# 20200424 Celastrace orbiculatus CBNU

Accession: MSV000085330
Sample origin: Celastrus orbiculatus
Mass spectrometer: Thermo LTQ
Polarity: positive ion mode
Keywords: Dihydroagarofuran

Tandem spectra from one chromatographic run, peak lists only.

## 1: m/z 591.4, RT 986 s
SMALL, <10%: 369.2,355.3,307.1,291.1,282.6,263.0,223.1. MEDIUM, 10-30%: 529.5,485.3,441.3,415.1,397.3,327.3,311.2,283.2,267.2,219.0,175.0. LARGE, >30%: 573.5,547.5,503.5,459.3,371.4,353.2,309.2,265.2,221.1,177.0.

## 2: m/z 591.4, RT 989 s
SMALL, <10%: 573.5,399.6,355.3,327.3,311.3,307.1,283.1,267.2,263.0,223.2,219.2. MEDIUM, 10-30%: 529.6,485.3,415.3,371.3,175.0. LARGE, >30%: 547.4,503.5,459.4,441.4,397.2,353.1,309.4,265.2,221.2,177.0.

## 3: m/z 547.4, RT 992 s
SMALL, <10%: 516.8,485.3,421.3,355.4,351.4,311.2,267.3,262.8,245.1,239.2,201.2,179.0,157.0. MEDIUM, 10-30%: 529.5,441.3,397.1,371.3,327.2,283.2,223.2,219.0,174.9. LARGE, >30%: 503.4,459.4,415.3,353.3,309.3,265.2,221.0,177.0.

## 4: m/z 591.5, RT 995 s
SMALL, <10%: 395.1,355.3,311.2,307.1,283.2,262.8,249.4,174.9. MEDIUM, 10-30%: 573.4,529.4,459.3,415.4,371.3,327.3,267.3,223.2,219.0. LARGE, >30%: 547.5,503.5,485.5,441.3,397.3,353.2,309.2,265.2,221.2,177.0.

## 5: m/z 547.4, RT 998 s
SMALL, <10%: 485.4,443.5,399.7,355.4,311.2,307.3,267.1,263.3,239.1,218.9,179.2,157.2. MEDIUM, 10-30%: 529.4,441.4,415.3,371.4,327.2,283.2,223.1,175.0. LARGE, >30%: 503.5,459.4,397.4,353.3,309.1,265.2,221.1,177.0.

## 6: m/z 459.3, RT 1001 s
SMALL, <10%: 311.2,283.2,267.3,239.2,237.0,223.2,218.9,194.7,179.0,161.1,131.2. MEDIUM, 10-30%: 441.4,397.3,327.3,175.1. LARGE, >30%: 415.4,371.4,353.3,309.2,265.2,221.1,177.0,133.0.

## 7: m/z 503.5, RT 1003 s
SMALL, <10%: 441.1,311.3,283.2,267.1,263.1,245.2,223.2,161.1. MEDIUM, 10-30%: 485.3,397.3,371.3,327.3,239.2,219.1,175.0. LARGE, >30%: 459.4,415.4,353.3,309.1,265.1,221.0,177.0.

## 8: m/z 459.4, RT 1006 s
SMALL, <10%: 311.5,308.7,267.3,239.2,223.1,219.1,179.1. MEDIUM, 10-30%: 441.4,397.3,327.2,283.1,175.1. LARGE, >30%: 415.4,371.3,353.2,309.3,265.1,221.1,177.0,132.9.

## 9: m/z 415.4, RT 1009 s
SMALL, <10%: 353.2,311.5,267.2,239.2,223.2,219.2,195.1,175.0,161.1,131.0. MEDIUM, 10-30%: 397.3,283.2,265.2. LARGE, >30%: 371.3,327.3,309.2,221.2,177.0,133.0.

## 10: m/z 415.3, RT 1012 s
SMALL, <10%: 267.3,239.2,223.2,219.2,205.1,195.1,179.0,175.1,130.9. MEDIUM, 10-30%: 397.3,353.3,309.2,283.3,265.1. LARGE, >30%: 371.3,327.2,221.1,177.0,133.0.

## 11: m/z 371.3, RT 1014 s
SMALL, <10%: 309.2,239.1,223.1,195.2,175.0,130.9. MEDIUM, 10-30%: 353.3,265.2,221.1. LARGE, >30%: 327.3,283.1,176.9,133.0.

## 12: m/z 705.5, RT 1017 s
SMALL, <10%: 573.4,535.3,529.5,511.2,493.6,441.3,425.4,423.2,397.5,387.4,379.4,367.2,361.4,343.3,317.2,315.5,279.2,273.3,261.2,255.2,219.1,217.1,211.3,209.1. MEDIUM, 10-30%: 617.5,579.3,485.5,353.3,335.4,265.2,247.3,235.2,221.0. LARGE, >30%: 661.5,309.0,291.3.

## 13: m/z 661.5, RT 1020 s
SMALL, <10%: 469.4,441.3,403.4,385.2,379.3,367.4,361.4,359.3,343.4,323.2,319.3,317.1,305.3,279.0,273.2,261.1,255.1,220.9,219.0,191.0. MEDIUM, 10-30%: 529.3,485.6,447.4,397.2,353.2,309.2,299.2,289.2,265.1,235.2. LARGE, >30%: 617.5,573.5,535.4,335.3,291.2,247.3.

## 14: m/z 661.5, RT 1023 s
SMALL, <10%: 643.0,529.5,491.5,485.5,469.3,447.4,403.2,378.8,367.4,323.2,319.3,317.3,309.2,305.2,299.3,289.2,279.3,273.3,261.2,255.2,237.2,235.1,221.1,219.1,217.2,191.1. MEDIUM, 10-30%: 573.4,535.4,441.5,353.2,343.3,265.1,247.2. LARGE, >30%: 617.4,335.2,291.2.

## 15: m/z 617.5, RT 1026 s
SMALL, <10%: 599.4,485.3,447.5,441.3,423.0,397.4,379.2,367.1,361.4,359.4,353.2,319.2,317.4,309.2,305.2,289.5,273.2,255.1,253.0,211.2,209.0,191.0,189.2,176.9. MEDIUM, 10-30%: 529.5,403.4,299.3,279.2,265.2,247.3,235.2,221.1. LARGE, >30%: 573.4,491.4,335.2,291.3.

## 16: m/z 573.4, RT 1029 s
SMALL, <10%: 441.3,423.3,403.3,379.2,361.4,343.3,323.3,317.2,315.3,309.2,299.2,289.3,279.1,273.1,271.2,265.1,253.0,237.2,221.1,217.1,209.1,198.9,193.1,191.1,177.1,175.1,165.0. MEDIUM, 10-30%: 529.4,485.4,359.3,335.2,255.2,247.3,235.1. LARGE, >30%: 447.4,291.3.

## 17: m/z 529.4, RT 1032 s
SMALL, <10%: 485.4,441.5,423.0,379.1,359.3,317.3,309.2,299.2,297.1,289.4,279.2,273.2,271.2,265.2,255.1,253.1,235.1,221.1,217.2,211.1,193.0,191.1,175.1,173.0,165.1,163.0. MEDIUM, 10-30%: 315.3,247.2,209.1,177.1. LARGE, >30%: 403.3,335.3,291.3.

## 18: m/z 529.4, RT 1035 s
SMALL, <10%: 423.2,405.0,385.1,379.4,359.3,317.3,309.1,299.2,297.1,289.3,279.3,273.2,271.2,265.1,255.1,253.1,235.2,221.0,217.0,211.0,199.0,193.2,191.1,175.0,173.1,165.0,163.0. MEDIUM, 10-30%: 485.5,441.4,315.3,247.2,209.0,177.0. LARGE, >30%: 403.3,335.3,291.2.

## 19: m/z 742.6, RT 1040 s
SMALL, <10%: 707.4,693.6,689.6,621.6,531.3,487.5,447.4,431.4,429.4,407.4,405.4,389.3,349.3. MEDIUM, 10-30%: 639.5,461.5,449.4. LARGE, >30%: 675.5,657.5.

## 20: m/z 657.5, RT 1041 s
SMALL, <10%: 595.6,585.6,537.4,515.4,487.5,485.3,479.4,473.5,471.6,469.5,461.3,453.5,451.3,443.4,433.6,431.5,429.4,425.5,407.5,391.3,389.4,387.2,369.5,349.3,341.4,289.2,265.1,255.4,245.0,229.2. MEDIUM, 10-30%: 613.6,603.5,497.4,449.4. LARGE, >30%: 639.5,621.7.

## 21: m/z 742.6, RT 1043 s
SMALL, <10%: 707.3,693.5,689.6,621.6,531.2,515.4,461.5,447.4,443.5,431.4,429.4,407.4,349.3. MEDIUM, 10-30%: 639.5,449.4. LARGE, >30%: 675.5,657.5.

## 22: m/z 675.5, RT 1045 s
SMALL, <10%: 603.6,595.5,531.4,515.6,513.4,497.4,487.4,479.3,449.4,447.4,431.2,429.4,405.4,389.5,387.4,349.4,331.2,329.2,321.2,265.2. MEDIUM, 10-30%: 639.5,621.7,461.4. LARGE, >30%: 657.5.

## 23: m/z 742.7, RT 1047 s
SMALL, <10%: 724.7,707.1,693.5,689.5,658.6,621.6,531.3,515.5,461.4,447.4,443.5,407.3,349.3. MEDIUM, 10-30%: 639.5,449.3. LARGE, >30%: 675.6,657.5.

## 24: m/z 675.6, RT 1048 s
SMALL, <10%: 631.5,621.6,603.6,515.4,513.5,497.3,487.4,461.4,447.4,431.4,405.3,387.4,349.3,331.4,265.2. MEDIUM, 10-30%: 639.6,449.4. LARGE, >30%: 657.5.

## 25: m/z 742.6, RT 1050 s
SMALL, <10%: 707.3,689.6,621.6,531.3,515.5,487.3,461.5,447.4,443.4,431.3,407.3,389.4,349.2. MEDIUM, 10-30%: 639.6,449.3. LARGE, >30%: 675.5,657.5.

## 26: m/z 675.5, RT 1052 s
SMALL, <10%: 621.6,603.7,515.6,513.5,497.3,487.5,453.5,447.4,443.3,431.4,429.7,425.5,407.5,405.4,389.4,387.5,377.5,359.3,349.3,331.4,265.2. MEDIUM, 10-30%: 461.5,449.3. LARGE, >30%: 657.5,639.5.

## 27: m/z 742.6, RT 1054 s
SMALL, <10%: 707.4,693.6,689.6,621.6,531.3,515.5,461.4,447.4,443.4,429.4,407.4,349.3. MEDIUM, 10-30%: 639.6,449.4. LARGE, >30%: 675.5,657.5.

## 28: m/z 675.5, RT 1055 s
SMALL, <10%: 603.4,533.5,531.4,515.4,513.5,497.4,487.5,479.5,469.5,443.3,431.3,429.5,407.1,405.4,395.4,389.4,387.3,349.3,331.2,265.2. MEDIUM, 10-30%: 639.6,621.6,461.4,449.4. LARGE, >30%: 657.6.

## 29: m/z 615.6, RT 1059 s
SMALL, <10%: 579.6,573.6,559.7,557.7,545.6,531.6,517.6,505.6,503.6,491.5,489.5,485.6,475.5,463.5,449.5,431.6,417.5,413.4,385.5,375.4,371.4,365.4,357.3,353.3,349.4,347.3,339.4,337.4,335.4,315.4,297.4,283.4,261.3. MEDIUM, 10-30%: 541.7. LARGE, >30%: 597.7,523.6.

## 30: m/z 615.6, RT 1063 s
SMALL, <10%: 579.7,561.7,559.7,557.6,545.6,531.6,513.6,503.5,489.7,477.5,475.5,463.6,461.5,459.5,449.4,431.6,411.5,409.5,399.4,385.6,379.6,375.5,371.5,357.5,343.2,337.3,335.2,333.3,315.4,297.4,261.3. MEDIUM, 10-30%: 541.7,517.6,505.5. LARGE, >30%: 597.7,523.6.

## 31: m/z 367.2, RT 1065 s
SMALL, <10%: 349.3,191.1,175.0,145.0,133.0,130.9,119.0,104.9. MEDIUM, 10-30%: 161.1,159.0. LARGE, >30%: 219.1,201.2.

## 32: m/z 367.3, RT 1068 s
SMALL, <10%: 349.2,191.2,175.1,163.0,145.0,133.0,130.9,119.0. MEDIUM, 10-30%: 161.0,159.0. LARGE, >30%: 219.1,201.1.

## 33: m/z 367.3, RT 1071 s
SMALL, <10%: 191.1,175.1,163.1,145.0,133.0,131.0,119.0. MEDIUM, 10-30%: 161.0,159.0. LARGE, >30%: 219.1,201.2.

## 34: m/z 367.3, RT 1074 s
SMALL, <10%: 191.2,175.1,163.0,145.0,133.1,131.0,118.9,105.0. MEDIUM, 10-30%: 161.0,159.0. LARGE, >30%: 219.1,201.1.

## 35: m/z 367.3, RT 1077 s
SMALL, <10%: 349.2,191.1,175.1,163.1,145.0,133.1,131.0,119.0. MEDIUM, 10-30%: 161.1,159.0. LARGE, >30%: 219.1,201.2.

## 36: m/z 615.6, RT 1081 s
SMALL, <10%: 579.7,559.7,557.6,545.5,517.6,503.6,499.6,491.6,489.6,485.5,475.6,431.4,417.4,389.4,385.4,375.4,371.5,357.4,351.4,339.5,337.4,335.4,333.3,317.5,315.3,311.4,303.3,297.4,287.2,261.3,243.4. MEDIUM, 10-30%: 541.7,531.6,523.6,505.6. LARGE, >30%: 597.7.

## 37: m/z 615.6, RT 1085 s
SMALL, <10%: 579.6,559.6,557.7,545.7,531.5,517.6,503.5,499.4,491.6,489.6,477.6,475.4,471.6,463.6,459.5,447.6,435.4,431.5,421.4,417.6,413.7,371.5,351.4,343.5,339.4,337.3,335.4,319.4,317.3,259.2,227.1,213.2. MEDIUM, 10-30%: 541.7,523.6,505.6. LARGE, >30%: 597.7.

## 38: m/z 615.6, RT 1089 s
SMALL, <10%: 579.6,559.7,557.8,545.5,533.6,531.6,517.5,513.6,505.6,503.6,499.6,491.5,489.6,487.6,475.6,449.5,435.5,421.5,417.4,405.5,403.2,399.6,391.4,385.4,365.4,359.4,339.4,337.4,335.4,331.4,317.4,315.4,311.4. MEDIUM, 10-30%: 541.7,523.5. LARGE, >30%: 597.6.

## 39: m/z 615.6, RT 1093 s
SMALL, <10%: 579.5,573.6,559.8,557.6,545.6,531.4,503.6,491.5,489.6,473.4,443.6,441.5,435.5,425.6,413.5,411.5,407.5,401.4,399.6,385.5,375.3,371.4,357.5,343.4,339.5,337.5,335.3,333.3,317.3,259.3,241.2. MEDIUM, 10-30%: 541.6,523.6,517.5,505.5. LARGE, >30%: 597.6.

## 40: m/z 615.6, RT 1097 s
SMALL, <10%: 579.7,559.7,557.7,545.7,531.5,519.5,517.5,505.6,503.7,491.6,489.5,485.3,461.4,447.3,417.5,407.5,399.4,375.4,357.4,351.4,339.4,337.3,335.4,331.4,317.3,315.4,303.3,297.1,289.3,279.2,263.3,259.2,245.1. MEDIUM, 10-30%: 541.7,523.6. LARGE, >30%: 597.7.
